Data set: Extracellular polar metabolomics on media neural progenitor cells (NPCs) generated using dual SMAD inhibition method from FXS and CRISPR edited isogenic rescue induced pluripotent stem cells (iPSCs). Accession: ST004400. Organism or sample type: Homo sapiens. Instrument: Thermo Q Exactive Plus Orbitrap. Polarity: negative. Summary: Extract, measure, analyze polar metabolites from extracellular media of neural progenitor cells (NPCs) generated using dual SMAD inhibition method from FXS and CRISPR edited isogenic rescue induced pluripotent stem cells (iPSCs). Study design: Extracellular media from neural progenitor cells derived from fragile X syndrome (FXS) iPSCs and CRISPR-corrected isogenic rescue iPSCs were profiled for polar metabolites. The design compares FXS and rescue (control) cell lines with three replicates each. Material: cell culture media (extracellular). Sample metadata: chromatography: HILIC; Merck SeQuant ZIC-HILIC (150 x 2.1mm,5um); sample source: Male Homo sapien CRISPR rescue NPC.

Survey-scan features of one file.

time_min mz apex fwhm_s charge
9.27 152.046 1.4e5 30 -
9.27 213.089 1.4e5 32 -
9.27 166.061 1.3e5 9 -
9.27 191.057 1.2e5 4 -
9.27 178.061 1.2e5 19 -
9.27 135.067 1.2e5 4 -
9.27 138.030 1.2e5 10 -
9.27 200.093 1.2e5 9 -
9.27 158.035 1.1e5 6 -
9.27 96.055 1.1e5 4 -
9.27 172.949 1.0e5 9 -
9.27 204.088 1.0e5 30 -
9.27 161.082 1.0e5 9 -
9.27 205.072 9.4e4 17 -
9.27 176.046 9.3e4 10 -
9.27 119.060 9.0e4 17 -
9.27 156.056 8.8e4 7 -
9.27 162.077 8.8e4 37 -
9.27 182.046 8.1e4 7 -
9.27 169.051 7.4e4 9 -
9.27 158.071 7.4e4 9 -
9.27 191.093 7.4e4 12 -
9.27 162.030 7.4e4 26 -
9.27 193.090 7.1e4 9 -
9.27 146.064 6.8e4 6 -
9.27 117.045 6.8e4 6 -
9.27 221.067 6.7e4 21 -
9.27 122.071 6.1e4 6 -
9.27 185.046 5.8e4 13 -
9.29 96.044 8.1e4 109 -
9.29 181.050 6.6e4 57 -
9.29 366.886 6.1e4 45 -
9.32 145.013 6.0e5 7 -
9.32 240.020 1.6e5 17 -
9.32 134.041 9.2e4 53 -
9.34 151.983 1.5e5 17 -
9.34 167.996 8.0e4 7 -
9.34 175.953 7.9e4 30 -
9.34 235.953 5.9e4 9 -
9.36 259.013 1.1e5 14 1
9.36 131.090 6.3e4 23 -
9.36 149.035 5.9e4 6 -
9.39 79.956 7.5e4 16 -
9.41 120.011 5.3e5 19 -
9.41 260.999 3.2e5 19 -
9.41 241.012 2.6e5 15 -
9.41 154.086 7.0e4 17 -
9.41 152.034 6.3e4 55 -
9.41 100.003 6.3e4 6 -
9.44 135.030 1.6e5 9 -
9.44 94.976 1.5e5 9 -
9.44 167.001 6.4e4 13 -
9.48 152.001 5.2e5 47 -
9.48 74.992 4.2e5 39 -
9.48 118.003 1.1e5 24 -
9.48 142.040 9.5e4 12 -
9.48 156.056 9.1e4 7 -
9.48 151.061 7.2e4 9 -
9.48 155.035 6.8e4 9 -
9.48 91.039 6.0e4 6 -
9.51 103.002 5.2e5 14 -
9.51 484.880 1.8e5 76 -
9.51 123.019 1.2e5 12 -
9.51 134.071 1.1e5 17 -
9.51 172.949 1.0e5 7 -
9.51 158.035 9.8e4 12 -
9.51 177.040 8.2e4 19 -
9.51 126.018 5.8e4 7 -
9.53 172.969 1.1e5 55 -
9.56 286.912 4.2e5 65 -
9.56 169.051 9.6e4 32 -
9.56 333.059 7.8e4 10 -
9.58 123.901 1.4e5 119 -
9.58 152.970 7.4e4 42 -
9.60 91.029 5.8e5 10 -
9.60 135.030 1.4e5 7 -
9.60 287.912 7.3e4 57 -
9.60 156.066 5.8e4 20 -
9.63 130.086 7.3e5 22 1
9.63 80.964 5.7e5 29 -
9.63 124.039 5.6e5 27 -
9.63 85.028 5.0e5 10 -
9.63 94.992 2.6e5 7 -
9.63 156.056 1.0e5 9 -
9.63 158.126 7.1e4 9 -
9.63 142.040 6.3e4 6 -
9.65 215.032 4.0e5 12 -
9.65 221.012 4.0e5 12 -
9.65 217.029 1.2e5 13 -
9.65 219.036 1.2e5 12 -
9.65 317.000 6.9e4 13 -
9.65 153.055 6.4e4 23 -
9.65 241.018 6.0e4 10 -
9.66 359.120 1.1e5 9 1
9.68 94.976 1.7e5 7 -
9.68 201.037 1.2e5 13 -
9.68 95.012 1.1e5 69 -
9.68 239.022 1.0e5 10 -
9.70 114.935 6.0e4 9 -
9.70 298.990 7.3e4 14 -
9.75 165.018 4.0e5 17 -
9.75 132.041 6.5e4 11 -
9.77 94.976 1.5e5 7 -
9.77 135.030 1.2e5 11 -
9.77 134.972 9.1e4 111 -
9.80 80.964 5.7e5 46 -
9.80 74.992 4.3e5 29 -
9.80 210.078 1.4e5 16 -
9.80 191.057 1.0e5 19 -
9.80 212.093 9.9e4 7 -
9.80 164.082 6.9e4 9 -
9.80 98.035 6.6e4 7 -
9.82 94.991 2.8e5 7 -
9.82 212.937 8.9e4 80 -
9.82 162.959 6.8e4 16 -
9.82 170.081 6.7e4 32 -
9.84 85.028 5.3e5 19 -
9.84 88.039 4.3e5 10 -
9.84 172.969 1.0e5 11 -
9.84 135.066 8.7e4 9 -
9.84 75.993 7.7e4 109 -
9.84 120.995 7.5e4 16 -
9.84 76.003 7.0e4 6 -
9.87 120.019 1.3e5 14 -
9.87 94.003 1.3e5 6 -
9.87 294.083 9.3e4 15 1
9.87 182.996 9.1e4 24 -
9.87 91.039 7.0e4 17 -
9.87 220.101 6.4e4 7 -
9.89 152.985 2.0e5 14 -
9.89 171.077 6.7e4 10 -
9.91 130.086 7.3e5 6 -
9.91 221.154 9.5e4 23 -
9.91 156.951 9.1e4 108 -
9.91 136.039 8.3e4 63 -
9.91 193.090 8.3e4 47 -
9.91 179.034 7.7e4 26 -
9.91 136.935 7.6e4 10 -
9.91 185.154 5.8e4 19 -
9.91 366.053 5.8e4 44 -
9.94 124.039 6.1e5 53 -
9.94 178.072 8.1e4 102 -
9.94 180.066 7.2e4 26 -
9.94 140.964 7.2e4 33 -
9.94 141.066 7.1e4 49 -
9.94 78.973 6.9e4 39 -
9.94 134.052 6.5e4 36 -
9.94 165.077 6.0e4 14 -
9.96 160.051 2.2e5 16 -
9.96 135.030 1.4e5 7 -
9.96 133.059 1.2e5 7 -
9.96 156.056 1.1e5 14 -
9.96 178.061 1.1e5 16 -
9.96 118.003 1.1e5 10 -
9.96 96.055 9.5e4 16 -
9.96 138.030 9.5e4 16 -
9.96 134.071 9.4e4 16 -
9.96 191.093 9.0e4 6 -
9.96 265.093 8.3e4 26 -
9.96 176.082 8.2e4 6 -
9.96 158.071 8.0e4 14 -
9.96 199.073 7.9e4 14 -
9.96 149.035 7.5e4 6 -
9.96 185.046 7.4e4 6 -
9.96 100.003 7.3e4 16 -
9.96 140.045 6.7e4 10 -
9.96 212.057 6.2e4 17 -
9.96 146.054 6.1e4 6 -
9.99 233.086 3.0e5 27 -
9.99 174.961 2.9e5 114 -
10.01 94.992 3.0e5 17 -
10.01 94.976 1.6e5 10 -
10.01 172.949 1.2e5 10 -
10.01 283.104 9.5e4 25 1
10.03 156.943 4.7e5 114 -
10.03 251.097 3.7e5 27 -
10.03 94.976 1.7e5 7 -
10.03 156.066 7.3e4 34 -
10.06 91.029 7.1e5 21 -
10.06 108.019 4.3e5 11 -
10.06 99.019 2.9e5 11 -
10.06 164.046 2.1e5 11 -
10.06 162.077 1.2e5 17 -
10.06 110.043 1.0e5 4 -
10.06 226.073 1.0e5 9 -
10.06 153.030 8.1e4 24 -
10.06 116.906 7.8e4 19 -
10.06 154.050 7.3e4 42 -
10.06 217.109 7.1e4 17 -
10.08 147.067 5.5e5 50 -
10.08 133.051 5.3e5 11 1
10.08 233.924 4.9e5 109 -
10.08 135.030 2.0e5 7 -
10.08 183.067 1.4e5 19 -
10.08 174.066 1.3e5 21 -
10.08 161.082 1.2e5 17 -
10.08 119.060 1.2e5 9 -
10.08 148.062 1.2e5 19 -
10.08 111.055 1.1e5 11 -
10.08 169.051 1.1e5 14 -
